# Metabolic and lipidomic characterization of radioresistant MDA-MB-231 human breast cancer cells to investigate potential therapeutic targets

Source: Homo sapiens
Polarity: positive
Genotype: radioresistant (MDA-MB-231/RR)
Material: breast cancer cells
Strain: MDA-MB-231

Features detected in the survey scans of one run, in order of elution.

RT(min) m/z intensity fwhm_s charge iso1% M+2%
1.23 1036.7 2.8e4 8 - - -
1.23 592.4 2.7e4 1 - - -
1.23 1037.1 2.4e4 3 - - -
1.23 1169.4 2.2e4 7 - - -
1.23 821.9 2.0e4 6 - - -
1.23 826.2 3.4e4 1 - - -
1.23 720.7 3.0e4 3 - - -
1.23 687.5 2.4e4 3 - - -
1.23 615.3 1.9e4 2 - - -
1.24 823.0 2.4e4 4 - - -
1.24 598.7 2.2e4 4 - - -
1.24 628.0 2.0e4 7 - - -
1.24 815.3 3.3e4 2 - - -
1.24 703.4 2.7e4 5 - - -
1.24 808.4 2.3e4 3 - - -
1.24 623.5 2.2e4 16 - - -
1.24 688.0 2.1e4 11 - - -
1.24 894.9 1.9e4 1 - - -
1.24 1168.3 2.3e4 6 - - -
1.24 613.7 2.3e4 5 - - -
1.24 895.9 3.5e4 6 - - -
1.24 806.1 2.6e4 2 - - -
1.24 687.0 2.1e4 5 - - -
1.24 626.3 2.1e4 1 - - -
1.24 783.9 2.0e4 1 - - -
1.24 734.8 2.0e4 2 - - -
1.24 1030.4 1.9e4 2 1 71 -
1.24 782.4 2.4e4 6 1 77 -
1.24 612.3 2.4e4 1 - - -
1.24 821.2 2.4e4 1 - - -
1.24 1043.5 2.3e4 2 - - -
1.24 687.6 2.2e4 6 1 68 -
1.25 532.2 3.2e4 4 - - -
1.25 576.8 3.2e4 11 - - -
1.25 685.1 2.7e4 5 - - -
1.25 590.7 2.5e4 13 - - -
1.25 766.4 2.1e4 4 - - -
1.25 675.3 2.0e4 2 - - -
1.25 773.7 1.9e4 5 - - -
1.25 1070.1 1.9e4 2 - - -
1.25 609.8 3.6e4 5 - - -
1.25 625.0 2.6e4 9 - - -
1.25 825.0 2.3e4 17 - - -
1.25 746.8 2.3e4 1 - - -
1.25 1042.9 1.9e4 3 - - -
1.25 594.1 3.4e4 5 - - -
1.25 843.2 2.2e4 2 - - -
1.25 577.1 2.2e4 2 - - -
1.25 1028.1 2.1e4 3 - - -
1.25 987.1 2.0e4 4 - - -
1.25 608.7 3.9e4 19 - - -
1.25 1046.7 2.3e4 2 - - -
1.25 592.6 3.5e4 4 - - -
1.25 685.3 2.3e4 5 - - -
1.26 805.7 2.4e4 7 - - -
1.26 579.7 2.4e4 3 - - -
1.26 685.9 2.2e4 5 - - -
1.26 792.8 2.0e4 1 - - -
1.26 686.1 2.0e4 9 - - -
1.26 960.2 1.9e4 1 - - -
1.26 828.1 1.9e4 8 - - -
1.26 1019.5 1.9e4 3 - - -
1.26 609.8 3.9e4 16 - - -
1.26 563.1 3.4e4 4 - - -
1.26 613.0 2.6e4 8 - - -
1.26 702.8 2.2e4 1 - - -
1.26 616.9 1.9e4 8 - - -
1.26 1010.1 3.5e4 3 - - -
1.26 563.4 3.4e4 2 - - -
1.26 822.7 2.4e4 1 - - -
1.26 687.1 2.3e4 5 - - -
1.26 677.1 2.0e4 4 - - -
1.26 805.2 3.9e4 2 - - -
1.26 811.4 2.2e4 13 - - -
1.26 580.9 2.1e4 1 - - -
1.26 810.9 2.0e4 9 - - -
1.26 1035.0 1.9e4 2 - - -
1.26 794.8 1.9e4 8 - - -
1.26 706.8 1.9e4 1 - - -
1.27 809.3 2.3e4 7 - - -
1.27 960.0 1.9e4 3 - - -
1.27 1040.5 1.9e4 2 - - -
1.27 832.6 2.9e4 13 - - -
1.27 776.4 2.4e4 13 - - -
1.27 836.3 2.1e4 4 - - -
1.27 615.3 2.4e4 2 - - -
1.27 757.9 2.4e4 4 - - -
1.27 575.8 2.1e4 9 - - -
1.27 776.1 2.0e4 5 - - -
1.27 769.4 2.0e4 3 - - -
1.27 684.1 2.8e4 7 - - -
1.27 897.2 2.3e4 3 - - -
1.27 591.3 2.2e4 6 - - -
1.27 795.5 2.1e4 7 - - -
1.27 764.3 2.1e4 5 - - -
1.27 772.5 2.0e4 10 - - -
1.27 616.0 2.0e4 2 - - -
1.27 828.4 2.0e4 7 1 77 -
1.27 823.2 2.3e4 6 - - -
1.27 824.7 2.2e4 7 - - -
1.27 1037.4 2.1e4 12 - - -
1.27 633.0 2.0e4 9 - - -
1.27 522.4 2.0e4 3 - - -
1.28 774.5 2.4e4 5 - - -
1.28 623.7 1.9e4 3 - - -
1.28 703.8 2.4e4 1 - - -
1.28 706.4 2.3e4 11 - - -
1.28 733.6 2.6e4 8 - - -
1.28 1019.1 2.5e4 1 - - -
1.28 623.0 2.3e4 11 - - -
1.28 598.1 2.2e4 7 - - -
1.28 826.6 2.0e4 4 - - -
1.28 537.1 1.9e4 4 - - -
1.28 1036.1 3.2e4 4 - - -
1.28 762.5 2.9e4 17 - - -
1.28 1034.6 2.7e4 5 - - -
1.28 896.0 2.5e4 1 - - -
1.28 776.9 2.1e4 5 - - -
1.29 609.1 3.4e4 1 - - -
1.29 773.5 2.4e4 3 - - -
1.29 688.1 2.2e4 5 - - -
1.29 833.7 2.2e4 1 - - -
1.29 628.9 2.1e4 4 - - -
1.29 576.4 3.5e4 6 - - -
1.29 593.4 3.0e4 2 - - -
1.29 807.5 2.8e4 1 - - -
1.29 808.5 2.4e4 5 1 65 -
1.29 823.6 2.3e4 7 - - -
1.29 827.7 2.0e4 4 - - -
1.29 834.7 1.9e4 1 - - -
1.29 768.5 2.9e4 7 - - -
1.29 774.7 2.9e4 7 - - -
1.29 790.5 2.5e4 7 - - -
1.29 828.9 1.9e4 3 - - -
1.29 1031.8 1.9e4 1 - - -
1.29 734.5 2.9e4 5 1 51 -
1.29 782.5 2.2e4 4 - - -
1.29 834.4 1.9e4 4 - - -
1.29 721.4 3.0e4 2 - - -
1.29 532.3 3.0e4 2 - - -
1.29 1008.7 2.9e4 4 - - -
1.29 813.8 2.1e4 3 - - -
1.29 718.5 2.0e4 2 - - -
1.29 826.2 2.0e4 2 - - -
1.30 895.2 2.9e4 3 - - -
1.30 703.5 2.7e4 8 - - -
1.30 684.9 2.2e4 3 - - -
1.30 606.3 2.1e4 6 - - -
1.30 746.8 1.9e4 3 - - -
1.30 630.6 1.9e4 5 - - -
1.30 775.1 3.0e4 2 - - -
1.30 985.4 2.8e4 15 1 90 -
1.30 580.0 2.4e4 5 - - -
1.30 804.8 3.8e4 5 - - -
1.30 1035.1 2.7e4 6 - - -
1.30 606.8 2.4e4 14 - - -
1.30 733.8 2.2e4 2 - - -
1.30 687.1 2.1e4 6 - - -
1.30 594.1 3.6e4 11 - - -
1.30 789.8 2.9e4 10 - - -
1.30 537.3 2.2e4 3 - - -
1.30 615.2 2.1e4 1 - - -
1.30 984.8 1.9e4 4 - - -
1.30 785.4 3.3e4 4 - - -
1.30 831.9 2.5e4 3 - - -
1.30 768.5 2.5e4 4 - - -
1.30 830.9 2.2e4 14 - - -
1.30 522.6 2.0e4 12 - - -
1.30 830.9 1.9e4 1 - - -
1.30 1054.8 1.9e4 1 - - -
1.31 627.0 2.9e4 9 - - -
1.31 564.2 2.8e4 9 - - -
1.31 671.1 1.9e4 9 - - -
1.31 1014.4 3.8e4 10 - - -
1.31 815.3 3.7e4 2 - - -
1.31 785.8 3.3e4 4 - - -
1.31 824.9 2.4e4 13 - - -
1.31 719.9 2.2e4 2 - - -
1.31 783.7 2.2e4 2 - - -
1.31 830.1 1.9e4 1 - - -
1.31 825.4 2.7e4 20 - - -
1.31 1041.9 2.7e4 1 - - -
1.31 642.8 2.3e4 6 - - -
1.31 777.3 2.1e4 5 - - -
1.31 814.2 2.4e4 7 - - -
1.31 831.5 2.4e4 1 - - -
1.31 811.6 2.1e4 7 - - -
1.31 609.9 3.5e4 8 - - -
1.31 584.5 2.9e4 2 - - -
1.31 790.1 2.4e4 6 - - -
1.31 1037.6 2.2e4 12 - - -
1.31 1038.1 2.2e4 4 - - -
1.31 921.3 2.0e4 4 1 67 -
1.31 845.0 1.9e4 1 - - -
1.32 732.5 3.6e4 3 - - -
1.32 835.0 2.8e4 11 - - -
1.32 615.0 2.8e4 8 - - -
1.32 782.5 2.8e4 6 - - -
1.32 896.6 2.6e4 17 - - -
1.32 748.3 2.4e4 9 - - -
